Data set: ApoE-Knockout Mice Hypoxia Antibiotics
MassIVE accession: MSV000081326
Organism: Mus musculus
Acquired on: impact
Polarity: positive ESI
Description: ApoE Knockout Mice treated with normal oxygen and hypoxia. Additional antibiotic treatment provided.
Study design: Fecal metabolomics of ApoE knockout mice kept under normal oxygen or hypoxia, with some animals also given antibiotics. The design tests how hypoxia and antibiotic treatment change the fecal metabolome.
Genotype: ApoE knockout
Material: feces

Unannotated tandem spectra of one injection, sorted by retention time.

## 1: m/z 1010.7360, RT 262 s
86.0953=4
104.1080=42
487.2790=36
488.2813=12
524.3729=5
525.3683=4
546.3513=100
547.2771=5
547.3497=36
548.3603=5

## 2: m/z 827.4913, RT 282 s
227.1396=44
255.1395=41
326.2061=100
411.2576=81
412.2663=34
467.2859=70
580.3709=45
665.4257=46
750.4703=32
819.4544=65

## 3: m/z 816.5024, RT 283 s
184.0734=88
199.1412=24
227.1398=23
326.2085=100
368.2194=25
411.2588=90
412.2633=28
467.2856=36
665.4244=33
666.4266=20

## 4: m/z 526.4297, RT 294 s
89.0585=10
104.1065=28
124.9956=9
133.0858=19
177.1122=10
184.0740=100
185.0756=7
327.1992=14
341.3023=11
524.3742=7

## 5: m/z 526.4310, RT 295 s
89.0590=12
104.1062=33
125.0005=10
133.0862=26
184.0738=100
185.0787=20
239.1497=11
327.1981=13
341.3036=15
524.3676=8

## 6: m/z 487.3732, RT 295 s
120.0536=5
130.0571=6
139.0837=7
171.0733=6
178.1009=6
197.0812=11
321.2495=8
444.2963=6
485.3545=11
487.3690=100

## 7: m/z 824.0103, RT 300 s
199.1452=20
227.1410=24
326.2076=100
327.2097=17
411.2599=60
412.2629=25
467.2872=46
510.3266=17
580.3646=22
665.4245=36

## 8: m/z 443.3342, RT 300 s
145.9080=5
149.0965=11
176.9919=12
191.1811=6
243.2191=6
283.2671=6
284.2650=7
341.3307=6
441.3978=7
443.3316=100

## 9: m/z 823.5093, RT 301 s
199.1424=24
227.1393=33
326.2070=100
327.2091=21
411.2602=71
467.2862=68
510.3289=23
580.3642=33
665.4201=36
750.4676=28

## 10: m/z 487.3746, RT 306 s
75.0772=7
109.0609=6
112.0424=7
173.1294=7
250.0932=7
310.3309=8
469.3664=16
472.3130=6
485.3360=7
487.3745=100

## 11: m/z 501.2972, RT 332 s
102.0564=3
122.1068=4
225.1334=3
235.1046=3
246.1283=4
251.0955=3
364.1698=3
443.2404=3
499.2975=4
501.2968=100

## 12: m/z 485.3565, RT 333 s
112.0466=4
137.1366=6
166.0948=7
184.0739=4
205.0800=8
270.2020=5
315.1023=4
321.2778=15
349.2131=6
485.3594=100
